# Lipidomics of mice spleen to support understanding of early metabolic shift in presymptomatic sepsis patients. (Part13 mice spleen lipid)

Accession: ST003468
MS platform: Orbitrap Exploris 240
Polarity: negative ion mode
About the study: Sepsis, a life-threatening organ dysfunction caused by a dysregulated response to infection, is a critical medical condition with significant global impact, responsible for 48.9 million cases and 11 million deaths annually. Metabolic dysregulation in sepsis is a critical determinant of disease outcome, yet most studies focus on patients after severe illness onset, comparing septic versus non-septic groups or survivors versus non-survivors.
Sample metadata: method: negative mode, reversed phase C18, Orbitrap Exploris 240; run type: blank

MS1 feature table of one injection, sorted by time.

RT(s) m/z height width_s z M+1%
945 730.310 2.5e4 10 - -
946 458.866 2.6e4 11 - -
946 469.000 2.3e4 33 - -
946 874.613 2.3e4 7 - -
947 438.874 2.7e4 52 - -
947 233.915 2.3e4 23 - -
948 633.822 2.8e4 16 - -
948 886.480 2.4e4 7 - -
948 619.224 2.8e4 44 - -
948 724.802 2.8e4 42 - -
948 657.827 2.7e4 9 - -
948 353.200 2.5e4 30 - -
949 760.774 2.7e4 6 - -
949 250.145 2.3e4 19 - -
950 387.875 3.2e4 39 - -
950 313.880 2.6e4 17 - -
950 873.610 3.8e4 14 - -
951 702.809 2.3e4 13 - -
952 804.197 3.4e4 24 - -
952 812.732 2.9e4 11 - -
952 589.840 2.7e4 39 - -
952 503.881 2.7e4 11 - -
952 494.835 2.6e4 34 - -
952 290.934 2.4e4 9 - -
952 584.206 2.3e4 4 - -
953 201.941 2.4e4 25 - -
953 360.857 2.3e4 16 - -
954 752.713 5.3e4 9 1 52
954 562.823 3.2e4 45 - -
954 628.873 2.9e4 35 - -
954 864.727 2.7e4 10 - -
954 802.816 2.7e4 36 - -
954 231.871 2.5e4 5 - -
954 667.857 3.3e4 44 - -
954 786.710 2.8e4 7 1 65
954 369.127 2.4e4 12 - -
955 806.625 4.3e4 22 1 50
955 813.730 3.2e4 10 - -
955 500.141 2.5e4 27 - -
956 391.897 3.1e4 13 - -
956 546.182 2.5e4 13 - -
956 355.158 3.1e4 46 - -
956 874.613 2.3e4 6 - -
957 515.114 3.0e4 71 - -
957 358.860 2.6e4 20 - -
958 560.886 3.2e4 38 - -
958 458.129 2.3e4 23 - -
958 653.810 2.3e4 18 - -
959 894.511 2.9e4 61 1 70
960 730.817 2.5e4 7 - -
960 201.071 3.7e4 12 - -
961 206.994 2.8e4 16 - -
961 391.897 2.5e4 11 - -
961 657.827 2.4e4 22 - -
962 920.713 2.7e4 14 - -
962 663.844 2.3e4 20 - -
963 766.730 2.9e4 7 - -
964 458.866 2.4e4 16 - -
965 773.808 2.3e4 32 - -
966 611.831 2.5e4 11 - -
966 391.885 2.5e4 14 - -
966 720.791 2.3e4 16 - -
967 272.959 2.4e4 32 - -
969 803.831 2.9e4 30 - -
969 689.846 2.6e4 5 - -
970 523.850 3.3e4 15 - -
970 770.797 2.3e4 13 - -
971 278.908 2.6e4 61 - -
973 387.097 2.6e4 18 - -
973 262.892 2.5e4 11 - -
973 293.885 2.4e4 13 - -
974 580.866 2.7e4 21 - -
974 848.732 2.6e4 5 - -
975 780.745 4.7e4 7 1 58
975 396.146 2.7e4 13 - -
975 824.770 3.7e4 6 1 62
975 608.192 2.9e4 11 - -
976 634.822 2.4e4 8 - -
977 630.810 2.9e4 40 - -
977 878.217 2.4e4 5 - -
977 702.809 2.5e4 18 - -
977 239.067 2.4e4 15 - -
977 701.809 2.3e4 28 - -
978 656.814 3.0e4 89 - -
978 725.814 2.8e4 14 - -
979 384.862 2.6e4 30 - -
979 841.795 2.3e4 5 - -
980 294.885 2.3e4 19 - -
981 425.864 2.3e4 9 - -
981 805.196 2.6e4 30 - -
981 387.097 2.3e4 7 - -
982 633.822 3.4e4 55 - -
982 724.802 2.8e4 86 - -
982 792.788 2.5e4 11 - -
982 730.818 2.4e4 19 - -
982 422.229 2.4e4 38 - -
982 297.908 2.4e4 30 - -
982 584.206 2.4e4 18 - -
983 247.983 3.5e4 43 - -
983 838.786 2.9e4 9 - -
983 259.816 2.8e4 10 - -
983 563.834 2.7e4 28 - -
983 231.871 2.6e4 26 - -
983 653.812 2.6e4 19 - -
983 808.832 2.4e4 13 - -
983 535.289 2.3e4 13 - -
983 624.802 3.8e4 49 - -
983 525.144 3.0e4 34 - -
983 854.829 2.3e4 42 - -
984 202.940 2.5e4 47 - -
984 226.978 2.4e4 5 - -
985 295.955 2.9e4 71 - -
985 449.312 2.7e4 20 - -
985 581.526 2.4e4 17 - -
985 443.865 2.6e4 16 - -
985 416.846 2.6e4 31 - -
985 366.874 2.3e4 37 - -
986 585.825 2.4e4 28 - -
987 400.783 2.3e4 32 - -
988 634.822 2.6e4 24 - -
988 841.798 2.3e4 11 - -
989 488.886 2.3e4 7 - -
991 506.132 3.5e4 52 - -
991 453.866 2.6e4 80 - -
992 808.774 4.0e4 5 1 57
992 657.828 3.7e4 53 - -
992 570.838 3.3e4 7 - -
992 517.112 2.6e4 22 - -
992 283.856 2.4e4 7 - -
992 231.871 2.4e4 13 - -
993 478.390 3.0e4 5 - -
993 844.802 2.4e4 12 - -
993 458.129 2.3e4 26 - -
994 870.804 2.7e4 3 1 54
994 760.776 2.3e4 7 - -
995 705.821 3.1e4 103 - -
995 611.831 2.7e4 12 - -
995 488.887 2.4e4 5 - -
996 721.798 2.6e4 15 - -
996 264.934 2.6e4 7 - -
996 731.831 2.6e4 19 - -
996 434.861 2.5e4 6 - -
996 785.774 2.5e4 8 - -
997 234.912 2.7e4 28 - -
997 552.822 2.5e4 11 - -
997 556.816 4.2e4 55 - -
997 566.903 3.6e4 32 - -
997 945.650 3.4e4 26 - -
997 219.863 2.6e4 49 - -
997 698.797 2.5e4 19 - -
997 484.834 2.4e4 3 - -
998 427.860 2.6e4 69 - -
998 802.817 2.6e4 46 - -
998 341.109 2.6e4 33 - -
998 524.867 2.6e4 9 - -
998 293.884 2.2e4 27 - -
999 701.809 3.5e4 24 - -
999 877.215 2.9e4 65 - -
1000 692.789 2.9e4 18 - -
1000 631.821 2.7e4 51 - -
1000 252.916 2.5e4 68 - -
1000 987.696 4.2e4 9 - -
1000 529.146 2.6e4 7 - -
1001 637.834 3.4e4 34 - -
1001 770.797 2.5e4 6 - -
1002 608.193 3.2e4 32 - -
1002 353.200 2.3e4 11 - -
1002 730.818 2.6e4 5 - -
1002 988.700 2.5e4 18 - -
1002 322.872 2.4e4 8 - -
1003 531.883 4.8e4 61 - -
1004 262.892 2.4e4 30 - -
1004 745.138 2.6e4 28 - -
1005 241.057 3.0e4 22 - -
1005 628.874 2.4e4 20 - -
1005 695.792 2.4e4 6 - -
1006 350.928 2.7e4 33 - -
1006 848.812 2.3e4 7 - -
1006 455.862 3.8e4 21 - -
1006 364.939 3.4e4 38 - -
1007 628.251 2.5e4 7 - -
1007 773.810 2.3e4 5 - -
1008 216.937 4.3e4 82 - -
1008 988.700 2.2e4 4 - -
1010 438.874 2.8e4 66 - -
1010 552.822 2.5e4 17 - -
1010 259.897 2.4e4 12 - -
1010 702.877 2.4e4 7 - -
1011 921.711 4.8e4 8 - -
1011 498.915 4.5e4 59 - -
1011 201.941 2.9e4 13 - -
1011 488.887 2.3e4 32 - -
1012 344.135 4.8e4 6 - -
1012 648.852 3.3e4 10 - -
1012 402.885 3.0e4 45 - -
1012 485.886 2.8e4 22 - -
1012 328.966 2.4e4 12 - -
1012 692.850 2.3e4 5 - -
1012 227.492 2.3e4 18 - -
1012 463.896 5.3e4 117 - -
1012 779.825 3.4e4 41 - -
1012 610.561 2.9e4 5 - -
1012 727.812 2.7e4 49 - -
1012 302.899 2.4e4 64 - -
1012 803.831 2.4e4 22 - -
1012 556.874 2.3e4 34 - -
1012 653.813 2.3e4 11 - -
1012 702.810 2.3e4 12 - -
1013 378.275 4.5e4 7 - -
1013 284.925 4.3e4 67 - -
1013 478.390 3.7e4 13 - -
1013 804.198 3.4e4 36 - -
1013 667.857 3.3e4 40 - -
1013 634.890 3.3e4 116 - -
1013 792.860 3.2e4 36 - -
1013 553.873 3.2e4 47 - -
1013 591.837 3.0e4 37 - -
1013 574.848 3.0e4 20 - -
1013 500.141 2.7e4 36 - -
1013 630.810 2.6e4 10 - -
1013 369.127 2.5e4 24 - -
1013 243.947 2.5e4 10 - -
1013 337.205 2.4e4 40 - -
1013 264.934 2.4e4 11 - -
1014 640.839 5.3e4 64 - -
1014 379.932 4.0e4 6 - -
1014 524.867 3.8e4 10 1 41
1014 420.899 2.9e4 24 - -
1014 624.861 2.8e4 7 - -
1014 290.873 2.8e4 9 - -
1014 227.495 2.4e4 8 - -
1014 254.917 5.2e4 13 - -
1014 609.558 5.1e4 7 - -
1014 735.844 3.1e4 93 - -
1014 615.844 2.5e4 16 - -
1014 231.871 2.5e4 18 - -
1014 638.826 2.4e4 4 - -
1014 706.815 2.3e4 10 - -
1015 704.813 2.9e4 34 - -
1015 239.067 2.5e4 32 - -
1015 286.862 2.4e4 23 - -
1015 253.965 2.3e4 26 - -
1015 766.785 2.3e4 4 - -
1016 708.826 4.0e4 34 - -
1016 422.230 3.1e4 16 - -
1016 462.117 2.9e4 24 - -
1016 431.857 2.2e4 22 - -
1017 489.214 2.7e4 16 - -
1017 525.144 2.7e4 5 - -
1018 698.798 2.9e4 13 - -
1019 576.175 3.0e4 20 - -
1020 517.112 2.3e4 16 - -
1021 434.862 2.8e4 47 - -
1021 630.810 2.5e4 15 - -
1021 393.893 2.4e4 25 - -
1021 315.075 2.2e4 13 - -
1022 296.951 2.3e4 26 - -
1022 699.809 2.7e4 7 - -
1022 628.873 2.5e4 13 - -
1022 608.193 2.4e4 15 - -
1022 626.548 2.3e4 10 - -
1023 730.818 3.2e4 22 - -
1023 322.893 2.3e4 24 - -
1023 604.196 2.2e4 5 - -
1024 250.982 2.8e4 40 - -
1024 271.228 2.3e4 12 - -
1024 243.955 4.7e4 4 - -
1024 325.906 3.5e4 6 - -
1024 369.904 3.3e4 29 - -
1024 293.885 2.6e4 11 - -
1024 475.886 2.5e4 55 - -
1025 766.785 2.5e4 7 - -
1025 721.800 2.4e4 4 - -
1026 988.700 2.7e4 7 - -
1026 508.122 2.4e4 9 - -
1026 921.710 2.4e4 9 - -
1027 521.854 2.9e4 151 - -
1027 393.894 2.8e4 5 - -
1027 399.927 2.5e4 24 - -
1028 652.802 2.8e4 16 - -
1028 706.813 2.6e4 4 - -
1029 987.697 2.5e4 18 - -
1031 315.965 4.0e4 12 - -
1031 725.815 3.0e4 9 - -
1031 317.892 2.3e4 114 - -
1031 515.114 3.2e4 22 - -
1032 574.848 3.0e4 16 - -
1032 495.847 2.4e4 49 - -
1033 745.138 3.2e4 13 - -
1033 236.929 3.1e4 60 - -
1033 792.860 2.5e4 9 - -
1033 638.825 2.4e4 13 - -
1033 844.801 2.3e4 22 - -
1033 239.067 2.3e4 12 - -
1034 349.944 4.8e4 24 - -
1034 689.847 2.4e4 5 - -
1035 776.814 3.9e4 68 - -
1035 802.815 2.7e4 16 - -
1035 387.875 2.4e4 52 - -
1035 322.873 2.4e4 15 - -
1035 725.813 2.4e4 5 - -
1035 201.941 2.3e4 9 - -
1037 780.826 2.5e4 9 - -
1037 369.127 2.3e4 31 - -
1037 769.796 2.9e4 7 - -
1037 552.822 2.4e4 16 - -
1037 571.869 2.2e4 8 - -
1038 692.789 3.2e4 39 - -
1038 679.819 2.5e4 27 - -
1039 339.915 4.1e4 34 - -
1039 394.175 2.5e4 21 - -
1040 727.812 2.9e4 16 - -
1040 652.803 2.7e4 7 - -
1040 359.875 2.5e4 23 - -
1041 844.801 2.6e4 5 - -
1041 458.129 2.6e4 4 - -
1041 262.893 2.5e4 30 - -
1042 383.143 2.5e4 32 - -
1043 556.874 2.6e4 7 - -
1043 554.214 2.3e4 14 - -
1044 779.825 3.6e4 30 - -
1044 315.075 2.8e4 14 - -
1044 252.916 2.4e4 18 - -
1044 803.832 2.3e4 19 - -
1044 417.899 2.3e4 11 - -
1044 689.847 2.3e4 20 - -
1044 404.882 2.3e4 6 - -
1045 701.809 2.9e4 29 - -
1045 396.146 2.6e4 55 - -
1045 642.837 2.6e4 11 - -
1045 524.866 2.5e4 6 - -
1045 326.946 2.3e4 12 - -
1045 517.112 2.8e4 22 - -
1047 506.861 3.0e4 44 - -
1047 653.813 2.6e4 24 - -
1047 422.230 2.4e4 28 - -
1048 589.842 3.3e4 12 - -
1048 624.862 2.7e4 25 - -
1048 203.060 2.7e4 24 - -
1048 648.853 2.5e4 11 - -
1048 547.856 2.3e4 4 - -
1049 296.951 2.9e4 17 - -
1049 595.122 3.4e4 45 - -
1049 588.826 2.7e4 27 - -
1049 576.175 2.4e4 21 - -
1050 385.879 3.4e4 54 - -
1050 766.785 3.2e4 8 - -
1050 606.195 3.0e4 50 - -
1050 508.122 2.5e4 9 - -
1051 393.893 2.3e4 20 - -
1051 322.893 2.3e4 18 - -
1051 656.813 2.8e4 14 - -
1051 437.892 2.6e4 26 - -
1051 799.821 2.2e4 14 - -
1052 466.161 2.7e4 24 - -
1053 420.899 3.2e4 33 - -
1053 769.796 2.7e4 9 - -
1053 234.912 2.3e4 40 - -
1054 317.965 2.9e4 56 - -
1054 566.835 2.3e4 3 - -
1055 494.836 2.5e4 26 - -
1055 642.836 2.3e4 5 - -
1055 630.810 3.0e4 20 - -
1055 574.848 2.7e4 26 - -
1057 584.206 2.9e4 6 - -
1057 394.175 2.6e4 16 - -
1057 447.920 2.6e4 5 - -
1057 463.115 2.4e4 23 - -
1057 466.161 2.4e4 4 - -
1057 786.842 4.3e4 99 - -
1057 223.839 2.3e4 15 - -
1058 552.822 2.5e4 33 - -
1058 224.028 2.9e4 84 - -
1058 724.801 2.4e4 20 - -
1059 453.866 3.5e4 16 - -
1059 485.886 2.7e4 50 - -
1060 297.047 2.8e4 33 - -
1060 727.813 2.4e4 18 - -
1060 655.159 2.7e4 40 - -
1060 384.896 2.3e4 3 - -
1061 282.941 2.5e4 36 - -
1061 525.144 2.4e4 7 - -
1061 458.129 2.2e4 11 - -
1063 236.929 2.4e4 28 - -
1063 322.893 2.3e4 5 - -
1064 721.801 2.8e4 42 - -
1064 877.216 2.7e4 16 - -
1064 725.815 2.4e4 5 - -
1064 757.835 3.3e4 26 - -
1064 257.919 2.8e4 22 - -
1064 611.832 2.7e4 9 - -
1064 241.056 2.7e4 66 - -
1064 363.941 2.3e4 22 - -
1065 453.867 2.6e4 9 - -
1065 500.141 2.4e4 11 - -
1065 802.816 2.3e4 9 - -
1066 638.825 3.0e4 49 - -
1066 206.942 2.9e4 20 - -
1066 793.802 2.7e4 16 - -
1066 1101.878 2.7e4 16 - -
